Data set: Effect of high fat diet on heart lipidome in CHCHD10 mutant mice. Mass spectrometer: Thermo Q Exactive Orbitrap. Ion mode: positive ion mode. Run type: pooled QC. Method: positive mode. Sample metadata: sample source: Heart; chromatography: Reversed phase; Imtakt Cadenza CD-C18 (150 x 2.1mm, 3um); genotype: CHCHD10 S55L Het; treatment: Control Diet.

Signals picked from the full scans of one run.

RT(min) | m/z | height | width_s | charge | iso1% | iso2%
10.94 | 593.3955 | 1.4e6 | 10 | 1 | 36 | 7
10.94 | 571.4137 | 1.2e6 | 9 | 1 | 34 | 7
10.94 | 441.3505 | 5.7e5 | 10 | - | - | -
10.95 | 786.5275 | 4.6e5 | 9 | - | - | -
10.96 | 326.3778 | 1.2e6 | 11 | - | - | -
11.07 | 816.5742 | 5.0e5 | 10 | 1 | 53 | -
11.13 | 860.5431 | 5.0e5 | 10 | 1 | 53 | -
11.17 | 772.5481 | 5.4e5 | 20 | 1 | 50 | -
11.21 | 606.4491 | 6.5e5 | 11 | 1 | 37 | 9
11.28 | 580.4334 | 1.7e6 | 10 | - | - | -
11.30 | 581.4369 | 5.8e5 | 10 | - | - | -
11.30 | 798.5635 | 4.2e5 | 24 | - | - | -
11.31 | 473.3177 | 7.1e5 | 9 | 1 | 34 | 7
11.46 | 411.3439 | 6.1e5 | 10 | 1 | 26 | -
11.47 | 842.5013 | 3.8e5 | 11 | 1 | 33 | -
11.48 | 841.4977 | 7.4e5 | 11 | - | - | -
11.49 | 836.5424 | 1.2e6 | 12 | 1 | 53 | 16
11.49 | 802.5941 | 4.0e5 | 11 | 1 | 48 | -
11.51 | 925.5188 | 3.8e6 | 11 | 1 | 50 | 17
11.51 | 947.5005 | 1.9e6 | 11 | 1 | 51 | 16
11.51 | 942.5455 | 1.1e6 | 11 | 1 | 48 | -
11.51 | 969.4826 | 6.4e5 | 11 | 1 | 53 | -
11.51 | 599.5027 | 5.7e5 | 11 | 1 | 45 | 10
11.58 | 393.2972 | 4.9e5 | 16 | 1 | 27 | -
11.65 | 396.4559 | 6.8e5 | 14 | 1 | 30 | 5
11.85 | 767.4824 | 5.2e5 | 10 | 1 | 48 | -
11.88 | 762.5277 | 5.7e5 | 11 | - | - | -
11.94 | 660.5107 | 4.3e5 | 12 | - | - | -
11.94 | 370.4039 | 3.0e6 | 16 | 1 | 25 | 3
11.94 | 886.5578 | 5.1e5 | 10 | 1 | 57 | 22
11.94 | 337.2731 | 4.2e5 | 16 | - | - | -
11.96 | 812.5427 | 6.6e5 | 9 | 1 | 50 | 15
11.96 | 929.5503 | 5.0e5 | 16 | - | - | -
11.96 | 817.4976 | 4.4e5 | 9 | - | - | -
12.01 | 858.5172 | 5.9e5 | 10 | - | - | -
12.01 | 878.4927 | 8.4e5 | 11 | - | - | -
12.02 | 802.5940 | 4.7e5 | 13 | 1 | 50 | 15
12.02 | 776.5782 | 5.5e5 | 12 | - | - | -
12.03 | 856.5107 | 3.3e6 | 11 | 1 | 53 | -
12.03 | 879.4963 | 4.6e5 | 11 | 1 | 30 | -
